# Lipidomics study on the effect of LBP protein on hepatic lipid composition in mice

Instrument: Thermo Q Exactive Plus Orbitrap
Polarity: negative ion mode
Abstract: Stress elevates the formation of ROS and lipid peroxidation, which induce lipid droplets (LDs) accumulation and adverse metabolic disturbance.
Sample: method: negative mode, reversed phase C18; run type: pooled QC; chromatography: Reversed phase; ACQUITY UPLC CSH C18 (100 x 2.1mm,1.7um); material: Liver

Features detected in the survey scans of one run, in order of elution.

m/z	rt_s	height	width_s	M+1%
1461.9811	920	8.2e4	11	83
710.4712	920	8.0e4	7	-
838.7516	921	1.2e5	8	57
1173.8368	921	1.2e5	14	118
1198.8472	922	1.4e5	8	186
1211.8542	922	7.8e4	5	165
1397.9489	924	5.3e5	12	93
724.6823	925	1.6e5	6	54
301.2197	925	1.0e5	6	-
711.4790	927	2.0e5	25	-
1186.8437	927	1.7e5	7	-
223.0279	927	1.6e5	6	-
1161.8364	927	1.4e5	11	131
1539.9484	927	9.8e4	12	72
239.0596	927	9.1e4	10	-
1148.8325	927	8.9e4	7	-
1472.9648	928	1.4e6	14	-
1174.8466	928	4.0e5	8	103
362.4945	928	3.0e5	11	41
1149.8407	928	1.4e5	7	105
1449.7632	928	1.4e5	11	66
362.5091	928	1.3e5	11	40
362.7600	928	1.1e5	11	-
362.7455	929	2.6e5	11	-
1450.1924	929	1.8e5	10	82
1013.8294	929	1.6e5	7	58
846.7566	929	1.2e5	6	-
1162.8454	931	2.4e5	11	157
1187.8539	932	8.8e5	7	142
1201.8643	932	3.2e5	10	-
1187.3496	932	2.7e5	8	-
711.9809	932	1.5e5	15	-
1651.7270	932	1.2e5	6	-
737.4946	934	5.1e5	20	98
301.2243	934	1.5e5	7	-
1652.2248	934	9.8e4	6	-
847.6835	935	9.4e4	7	-
1199.8530	936	4.2e5	7	98
1502.0056	936	2.4e5	35	79
873.6995	936	9.4e4	6	-
1212.8604	938	2.2e5	7	132
862.6833	938	1.2e5	6	-
820.7409	939	5.5e5	6	56
1437.9786	939	2.0e5	11	87
846.7562	941	4.1e5	5	61
223.0279	941	1.2e5	5	-
1463.9971	942	2.0e5	11	95
301.2186	942	8.5e4	5	-
1175.8537	945	4.4e5	10	108
872.7715	945	1.5e5	6	45
1399.9641	948	2.9e5	13	77
1189.3639	949	6.0e5	10	82
1201.8681	949	4.3e5	7	121
1214.8765	949	1.5e5	10	112
899.7145	950	2.7e5	7	80
1479.0145	952	1.3e6	8	50
925.7304	952	2.4e5	5	49
1150.8474	952	1.4e5	8	98
1504.0234	952	1.3e5	17	74
738.5028	953	8.4e5	14	83
390.8703	953	5.4e5	43	29
362.8753	953	4.9e5	45	-
712.4866	953	4.3e5	17	93
1163.8535	953	3.9e5	8	99
1178.3700	953	2.9e5	21	-
229.9369	953	2.7e5	57	-
822.7556	953	9.9e4	5	-
727.5012	953	9.4e4	11	-
404.9222	953	8.9e4	63	-
223.0280	953	8.8e4	10	-
752.0117	953	7.8e4	11	57
232.9309	954	5.3e5	57	24
848.7706	954	8.4e4	4	-
766.5397	956	6.5e5	15	52
790.5398	956	2.9e5	19	46
857.6756	956	2.0e5	6	59
742.5400	956	1.7e5	14	47
233.9296	956	1.6e5	59	-
831.6608	956	1.1e5	7	-
855.5952	956	9.2e4	102	-
1000.8365	956	9.1e4	4	-
832.6066	956	8.1e4	10	31
1177.3638	957	6.6e5	17	-
1190.3713	957	6.1e5	7	76
1177.8663	957	4.4e5	20	-
947.7357	957	1.3e5	7	76
973.7517	959	1.1e5	8	62
751.5098	959	8.0e4	11	-
849.6985	960	2.3e5	7	64
875.7143	961	1.0e5	7	55
363.8757	963	1.2e5	60	-
221.9024	963	9.4e4	37	-
248.9217	963	8.1e4	36	-
1466.0122	963	8.0e4	13	99
208.0646	964	2.7e5	43	-
764.5219	964	9.8e4	65	-
1469.9465	964	7.7e4	10	-
1427.9954	966	1.2e6	11	80
1401.9797	966	4.9e5	10	84
848.7718	966	2.8e5	6	61
874.7880	967	9.9e4	8	48
1178.8752	968	2.0e5	10	89
700.4869	968	1.8e5	11	-
714.5011	968	1.7e5	31	-
1165.8684	968	1.7e5	20	105
1153.3644	968	1.2e5	14	-
1191.8828	968	1.1e5	11	98
949.7506	968	1.0e5	7	74
1456.0170	970	2.6e5	11	30
952.8347	970	2.1e5	4	72
1482.0325	970	9.2e4	10	33
713.4946	973	4.6e5	17	93
727.0034	973	3.5e5	14	44
740.0117	973	1.4e5	13	20
700.9886	973	1.3e5	15	-
1152.8615	974	1.2e5	17	100
925.7510	975	2.5e5	7	62
899.7352	975	2.1e5	6	57
1154.3706	975	1.0e5	17	88
1151.8538	975	8.5e4	8	-
1002.8510	978	3.2e5	6	67
1095.9060	980	2.3e5	9	71
949.7514	980	1.5e5	7	60
1121.9217	980	1.4e5	9	79
223.0280	980	1.0e5	6	-
976.8353	980	9.4e4	10	83
1069.8906	981	2.1e5	7	64
1167.3775	981	1.1e5	24	-
701.4942	983	1.4e5	19	86
1403.9951	984	4.3e5	11	82
1430.0090	984	2.5e5	13	72
978.8495	985	2.3e5	7	68
1167.8826	985	8.6e4	13	78
1456.0231	987	1.7e5	14	69
243.1599	987	7.7e4	378	-
928.8350	988	5.1e5	7	61
951.7659	988	8.9e4	10	57
954.8506	990	1.0e6	6	67
990.8509	990	1.8e5	6	-
902.8190	990	1.4e5	7	61
1083.9055	991	1.1e5	6	-
901.7514	995	3.1e5	6	58
927.7670	995	2.5e5	6	70
405.2677	995	8.7e4	17	27
802.5613	997	1.3e6	6	49
766.5398	997	1.2e6	6	51
762.5086	997	9.1e5	6	46
692.6204	997	7.8e5	6	44
826.5613	997	7.7e5	6	50
850.5610	997	7.2e5	6	53
804.5753	997	6.0e5	6	42
830.5925	997	5.8e5	6	46
790.5399	997	5.2e5	6	48
742.5400	997	5.0e5	6	44
854.5923	997	5.0e5	6	52
694.6353	997	4.2e5	6	47
857.6755	997	3.6e5	6	50
666.6049	997	2.9e5	6	49
859.6906	997	2.4e5	6	49
878.5922	997	2.4e5	6	54
831.6604	997	2.2e5	6	53
680.6201	997	2.0e5	6	-
788.5237	997	1.5e5	6	-
885.5505	997	1.5e5	6	47
690.6047	997	1.4e5	6	-
845.6766	997	1.4e5	6	-
778.5614	997	1.3e5	10	-
740.5207	997	1.3e5	6	32
715.5096	997	1.2e5	6	-
582.5109	997	9.9e4	9	-
750.5445	997	8.2e4	7	-
1123.9370	999	3.2e5	9	69
1097.9218	1001	4.5e5	6	68
1004.8667	1001	3.9e5	6	-
916.8347	1001	1.1e5	7	82
387.1145	1001	9.3e4	72	-
242.1759	1002	1.3e5	299	-
942.8504	1004	2.5e5	7	67
405.3009	1005	8.4e4	11	-
956.8664	1007	1.5e6	6	65
316.9477	1007	1.2e5	10	-
361.1633	1007	8.8e4	13	23
904.8347	1008	7.4e5	6	63
248.9607	1008	1.8e5	14	-
1111.9370	1008	1.8e5	6	56
980.8667	1008	8.7e4	7	76
903.7665	1012	1.6e5	4	55
929.7825	1012	1.3e5	7	67
802.5611	1014	1.4e6	6	46
766.5398	1014	1.3e6	6	43
762.5086	1014	8.8e5	6	52
826.5613	1014	7.5e5	6	50
850.5610	1014	7.0e5	6	52
804.5751	1014	6.0e5	6	44
830.5922	1014	5.8e5	6	52
790.5401	1014	5.5e5	6	55
854.5925	1014	4.7e5	6	50
742.5398	1014	3.4e5	6	48
714.5074	1014	2.3e5	6	49
857.6759	1014	2.2e5	6	54
878.5924	1014	2.1e5	6	-
885.5502	1014	1.9e5	6	55
739.5112	1014	1.6e5	6	72
788.5237	1014	1.6e5	6	47
831.6609	1014	1.3e5	6	-
860.6944	1014	7.6e4	7	-
918.8507	1018	4.7e5	6	67
944.8663	1018	3.1e5	6	71
1125.9527	1018	2.3e5	6	76
299.0986	1019	1.5e5	89	-
257.0514	1019	7.9e4	74	-
361.1634	1021	1.0e5	10	20
885.5503	1024	1.2e6	6	53
857.6757	1024	1.1e6	6	54
714.5086	1024	1.1e6	6	42
694.6350	1024	1.0e6	6	43
878.5921	1024	9.7e5	6	56
859.6900	1024	8.2e5	6	45
788.5240	1024	7.5e5	6	49
249.9777	1024	6.9e5	26	6
831.6606	1024	6.7e5	6	51
666.6051	1024	6.6e5	6	49
740.5228	1024	6.0e5	6	40
778.5612	1024	5.4e5	6	-
1447.9654	1024	4.9e5	12	82
680.6203	1024	4.3e5	6	44
747.5670	1024	3.6e5	6	-
800.5455	1024	3.3e5	6	-
845.6765	1024	3.3e5	6	-
235.9258	1024	3.2e5	65	-
582.5111	1024	2.8e5	6	-
690.6049	1024	2.8e5	6	-
876.5767	1024	2.4e5	6	-
794.5709	1024	1.3e5	9	-
540.3306	1024	1.2e5	7	-
834.5287	1024	1.1e5	6	-
341.2695	1024	1.0e5	366	25
480.3097	1024	9.9e4	9	-
1185.7360	1024	9.9e4	7	84
452.2780	1024	8.5e4	13	-
1475.9927	1024	7.7e4	58	-
932.8664	1025	1.5e6	6	66
958.8819	1025	7.2e5	7	74
207.0658	1026	7.7e4	399	-
377.2728	1028	1.2e5	228	-
946.8820	1032	2.2e5	6	62
1393.2228	1034	9.6e4	4	-
248.9610	1036	2.6e5	64	-
316.9477	1038	2.1e5	29	-
960.8977	1039	4.3e5	6	73
243.9529	1068	8.8e4	178	-
1190.0628	1072	8.9e4	4	92
1258.1243	1085	2.3e5	6	88
1326.1874	1095	1.8e5	4	113
215.0140	1102	1.3e5	20	-
265.1478	1117	6.7e5	195	-
299.9189	1120	4.3e5	193	-
321.8139	1136	1.2e5	104	16
207.8363	1136	8.1e4	118	-
259.8158	1137	3.9e5	120	-
311.2016	1137	1.4e5	205	-
201.8016	1141	4.1e5	89	-
241.7577	1147	1.0e5	103	-
344.8850	1153	1.8e5	110	-
319.8169	1153	1.4e5	93	-
216.0061	1157	8.3e4	136	-
301.8629	1158	2.3e5	97	-
263.8893	1158	8.0e4	102	-
493.1116	1160	8.8e4	118	-
325.2172	1160	8.4e4	198	-
494.1059	1161	3.2e5	121	-
221.8420	1161	2.3e5	131	-
346.8819	1161	1.9e5	111	-
553.8394	1162	9.3e4	136	-
257.8189	1166	1.0e6	124	-
297.8690	1166	6.6e5	96	-
399.9272	1166	8.7e4	67	-
258.8187	1166	8.0e4	107	-
205.8392	1166	7.6e4	120	-
255.8220	1168	9.8e5	124	-
299.8659	1168	6.5e5	95	-
219.8450	1168	3.4e5	131	-
261.8923	1176	1.2e5	107	-
266.1513	1176	9.9e4	192	-
495.1086	1178	8.3e4	119	-
492.1091	1179	3.3e5	128	-
496.1027	1179	1.1e5	119	-
212.8494	1200	1.2e5	162	-
209.8493	1200	8.6e4	165	-
207.1386	1202	1.2e5	195	-
210.8484	1207	9.2e4	156	-
359.8760	1211	8.7e4	114	-
208.0645	1219	4.9e5	197	8
357.8785	1219	1.7e5	119	-
212.9104	1219	1.3e5	176	-
425.8653	1220	7.8e4	42	-
554.8405	1220	7.6e4	65	-
367.9064	1226	5.1e5	35	15
294.9501	1226	1.4e5	13	-
204.9399	1227	2.2e5	45	-
202.9392	1227	1.4e5	29	-
201.9403	1227	1.1e5	74	-
503.8814	1228	2.1e5	24	17
387.1145	1228	1.4e5	14	16
206.9421	1228	9.7e4	45	-
203.9404	1228	8.7e4	38	-
306.9191	1228	8.2e4	24	-
435.8939	1230	2.4e5	31	-
571.8692	1231	1.0e5	28	-
442.8940	1231	7.7e4	22	-
639.8568	1233	9.0e4	25	21
510.8814	1233	8.3e4	24	-
1124.3764	1234	9.1e4	17	-
578.8696	1235	1.1e5	21	-
646.8572	1235	7.6e4	21	-
707.8444	1237	7.7e4	24	22
588.8983	1240	6.8e5	23	-
316.9477	1241	8.7e5	23	6
248.9607	1241	7.8e5	24	5
452.9228	1241	7.3e5	23	8
384.9353	1241	6.8e5	23	7
850.5609	1241	2.7e5	6	51
826.5614	1241	2.6e5	6	-
762.5082	1241	1.8e5	6	-
412.8521	1241	8.7e4	38	29
656.8858	1243	4.6e5	21	12
724.8730	1243	3.5e5	21	-
860.8482	1243	1.6e5	21	17
394.8906	1244	1.7e5	8	-
536.8841	1244	1.7e5	34	-
468.8966	1244	1.3e5	34	-
740.8472	1244	1.2e5	24	-
928.8365	1244	1.0e5	18	-
400.9092	1244	7.8e4	33	-
520.9101	1245	7.1e5	23	-
792.8606	1245	2.6e5	21	-
672.8597	1245	1.5e5	28	-
808.8349	1245	1.2e5	21	-
876.8226	1245	8.2e4	22	25
206.9722	1248	3.5e5	6	-
233.9301	1248	1.6e5	6	-
247.9826	1248	1.5e5	6	-
371.9006	1248	1.1e5	6	-
264.0300	1248	1.0e5	10	-
439.8882	1248	1.0e5	6	-
692.6203	1250	2.9e5	9	54
766.5398	1250	2.5e5	37	49
694.6357	1250	1.6e5	7	44
790.5397	1250	1.2e5	37	-
666.6047	1250	1.1e5	9	50
604.8724	1251	1.7e5	31	-
235.9258	1254	1.5e6	6	6
225.8970	1254	7.4e5	8	-
206.9722	1254	2.9e5	7	-
233.9301	1254	1.1e5	7	-
802.5612	1264	5.5e5	17	42
850.5610	1264	3.2e5	17	51
826.5612	1264	3.0e5	28	-
804.5756	1264	2.5e5	17	40
830.5924	1264	2.4e5	30	51
854.5923	1264	1.9e5	30	52
762.5083	1264	1.8e5	30	43
362.9408	1264	1.1e5	48	19
828.5740	1264	9.4e4	30	-
878.5921	1264	8.7e4	19	49
857.6757	1264	8.6e4	37	-
827.5646	1274	1.4e5	30	-
852.5722	1274	7.8e4	13	-
738.5084	1274	7.6e4	36	-
215.0139	1306	7.8e4	14	-
850.5610	1365	3.2e5	14	56
802.5610	1365	2.6e5	17	51
540.3306	1365	2.3e5	7	33
826.5612	1365	1.8e5	17	46
830.5925	1365	1.6e5	17	48
804.5757	1365	1.6e5	17	44
766.5398	1365	1.1e5	20	54
854.5923	1365	9.6e4	17	56
568.3627	1365	8.3e4	10	38
480.3097	1365	7.9e4	10	-
692.6202	1368	1.0e5	20	45
231.9313	1435	9.1e5	6	-
540.3306	1435	7.7e5	6	27
249.9777	1435	3.6e5	6	-
235.9258	1435	3.6e5	6	-
802.5612	1435	3.2e5	6	49
568.3625	1435	2.1e5	6	-
850.5610	1435	2.1e5	6	57
804.5758	1435	1.8e5	6	48
826.5614	1435	1.8e5	6	47
390.8705	1435	1.8e5	6	23
564.3311	1435	1.7e5	11	-
367.9063	1435	1.2e5	6	-
299.9190	1435	1.2e5	6	-
391.2254	1435	1.2e5	6	-
830.5923	1435	1.2e5	6	55
480.3094	1435	1.2e5	6	-
453.2851	1435	9.4e4	11	-
854.5918	1435	8.9e4	6	-
232.9308	1435	8.6e4	6	-
